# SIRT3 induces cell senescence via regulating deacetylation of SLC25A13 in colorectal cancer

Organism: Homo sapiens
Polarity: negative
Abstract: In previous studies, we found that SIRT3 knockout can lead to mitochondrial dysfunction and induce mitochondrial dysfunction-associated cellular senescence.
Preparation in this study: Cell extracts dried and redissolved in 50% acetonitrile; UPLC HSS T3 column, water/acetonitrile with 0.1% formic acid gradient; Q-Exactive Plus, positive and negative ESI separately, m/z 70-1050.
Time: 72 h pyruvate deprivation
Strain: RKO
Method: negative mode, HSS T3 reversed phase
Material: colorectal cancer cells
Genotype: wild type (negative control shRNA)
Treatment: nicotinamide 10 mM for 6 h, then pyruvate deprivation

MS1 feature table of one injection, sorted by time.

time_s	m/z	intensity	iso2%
81	141.0287	1.9e5	-
81	149.0226	1.9e5	-
81	297.8487	1.8e5	-
82	259.8749	7.6e5	-
82	201.0001	5.0e5	-
82	293.8545	4.9e5	-
82	295.8513	4.5e5	-
82	479.0301	3.0e5	-
82	457.0483	3.0e5	-
82	197.9009	3.0e5	-
82	187.8719	2.9e5	-
82	456.0645	2.8e5	-
82	222.9822	2.5e5	-
82	203.8428	1.8e5	-
82	270.9559	1.7e5	-
83	146.9811	1.8e6	-
83	380.0016	9.9e5	-
83	217.9903	8.8e5	-
83	225.8959	5.7e5	-
83	217.8641	4.5e5	-
83	302.0482	4.1e5	-
83	170.9425	4.0e5	-
83	112.9788	3.4e5	-
83	467.0689	3.1e5	-
83	478.0464	3.0e5	-
83	326.0956	2.9e5	-
83	180.9713	2.7e5	-
83	488.9829	2.4e5	-
83	210.9609	2.4e5	-
83	223.8982	2.2e5	-
83	222.8407	2.2e5	-
83	227.8929	1.9e5	-
83	305.1172	1.7e5	-
84	96.9582	2.1e6	-
84	360.9692	7.1e5	-
84	420.0198	5.5e5	-
84	257.0055	5.3e5	-
84	442.0015	3.1e5	-
84	283.9014	2.7e5	-
84	381.9988	2.5e5	-
84	208.9453	2.3e5	-
84	437.9599	1.7e5	-
85	226.9770	1.4e6	-
85	429.0562	7.6e5	-
85	273.8259	5.3e5	-
85	275.8228	4.8e5	-
85	181.9455	3.1e5	-
85	390.0305	1.8e5	-
85	248.9736	1.7e5	-
85	278.9090	1.7e5	-
85	180.8980	1.7e5	-
86	217.0815	4.7e5	-
86	268.9587	4.6e5	-
86	269.0743	4.4e5	-
86	246.9767	4.2e5	-
86	204.9400	4.0e5	-
86	245.0265	3.6e5	-
86	426.9828	3.2e5	-
86	248.9591	3.0e5	-
86	379.0532	2.3e5	-
86	214.0318	2.2e5	-
86	136.9626	2.0e5	-
87	247.0922	1.7e6	-
87	116.0698	5.5e5	-
87	178.0492	1.9e5	-
88	157.8611	1.2e6	-
88	159.8582	9.2e5	-
88	251.8617	5.9e5	-
88	224.9978	5.0e5	-
88	206.9371	2.9e5	-
88	323.9620	2.3e5	-
88	83.0232	2.1e5	-
88	253.8588	2.0e5	-
88	276.9120	1.9e5	-
88	305.0190	1.8e5	-
89	122.8922	1.4e6	-
89	119.9450	8.6e5	-
89	249.8646	6.4e5	-
89	121.9421	3.2e5	-
89	144.0283	2.9e5	-
89	231.0220	2.9e5	-
89	399.0446	2.8e5	-
89	275.8881	2.4e5	-
89	243.0973	2.3e5	-
89	127.8683	2.3e5	-
89	274.1034	2.3e5	-
89	260.9926	2.2e5	-
89	89.0161	2.0e5	-
89	104.0334	2.0e5	-
89	126.0178	1.7e5	-
89	216.9176	1.6e5	-
90	129.0174	9.1e5	-
90	200.9636	7.4e5	-
90	214.9689	4.4e5	-
90	258.0586	4.3e5	-
90	125.8712	3.9e5	-
90	186.9633	3.4e5	-
90	166.0162	3.1e5	-
90	266.9407	2.9e5	-
90	141.9107	2.1e5	-
90	289.9251	2.0e5	-
91	134.0453	1.7e6	-
91	156.9736	3.0e5	-
91	276.9695	2.8e5	-
92	101.0225	1.8e6	-
92	364.0805	2.6e5	-
92	326.9827	2.6e5	-
92	380.0137	2.5e5	-
92	155.0444	2.0e5	-
92	330.0525	1.9e5	-
93	178.9186	6.5e5	-
93	217.8819	5.1e5	-
93	325.0428	3.4e5	-
93	239.9114	2.8e5	-
93	192.0319	2.4e5	-
93	180.9156	2.2e5	-
93	320.9953	1.8e5	-
93	325.9016	1.7e5	-
94	89.0199	1.1e6	-
94	223.9166	9.3e5	-
94	189.0322	8.6e5	-
94	124.8893	5.0e5	-
94	301.9345	4.7e5	-
94	190.0163	2.9e5	-
94	162.9552	2.3e5	-
94	120.8969	1.9e5	-
94	275.0873	4.8e5	-
94	258.9955	4.4e5	-
94	211.8923	3.2e5	-
94	112.0385	3.0e5	-
94	313.0505	2.6e5	-
94	272.9280	1.9e5	-
94	389.1299	1.8e5	-
94	124.8927	1.7e5	-
95	328.0784	3.7e5	-
95	208.9721	3.1e5	-
95	124.9992	3.0e5	-
95	239.0759	2.9e5	-
95	337.0117	2.6e5	-
96	89.0195	1.6e6	-
96	231.0971	7.3e5	-
96	179.0544	4.8e5	-
96	180.9191	3.0e5	-
96	322.1132	2.9e5	-
96	358.0895	2.6e5	-
96	770.9955	2.3e5	-
96	159.0280	2.0e5	-
97	89.0494	1.2e6	-
97	146.9641	1.1e6	-
97	203.0657	5.1e5	-
97	267.9432	3.1e5	-
97	173.0550	2.3e5	-
97	580.0273	1.7e5	-
98	158.0440	1.4e6	-
98	269.0243	8.5e5	-
98	217.0105	3.5e5	-
98	146.0229	2.6e5	-
99	303.9320	3.5e5	-
99	217.1179	3.4e5	-
99	299.9536	3.2e5	-
99	229.9708	3.1e5	-
99	234.9743	3.0e5	-
99	170.0221	2.6e5	-
99	277.9832	2.4e5	-
99	263.0073	2.2e5	-
99	197.0412	2.0e5	-
99	184.0711	1.9e5	-
99	209.0652	1.9e5	-
99	307.0327	1.7e5	-
100	129.0174	1.1e6	-
100	188.9475	4.8e5	-
100	232.9742	3.3e5	-
100	166.0353	3.0e5	-
100	244.1289	2.6e5	-
100	172.9840	2.2e5	-
100	311.9638	1.9e5	-
100	98.9720	1.7e5	-
100	90.9904	1.7e5	-
101	275.9869	5.0e5	-
101	310.8809	4.7e5	-
101	186.0438	4.0e5	-
101	343.9796	3.2e5	-
101	465.9694	2.5e5	-
101	125.0225	2.1e5	-
101	374.0680	2.0e5	-
101	327.9580	2.0e5	-
102	89.0196	1.7e6	-
102	187.0402	1.6e6	-
102	243.9667	1.6e6	-
102	147.0280	1.4e6	-
102	330.0419	8.2e5	-
102	155.0080	8.0e5	-
102	151.0373	7.8e5	-
102	779.1028	6.9e5	-
102	89.0270	5.7e5	-
102	89.0187	5.6e5	-
102	320.0130	4.7e5	-
102	229.9509	4.2e5	-
102	227.9717	3.9e5	-
102	213.0362	3.8e5	-
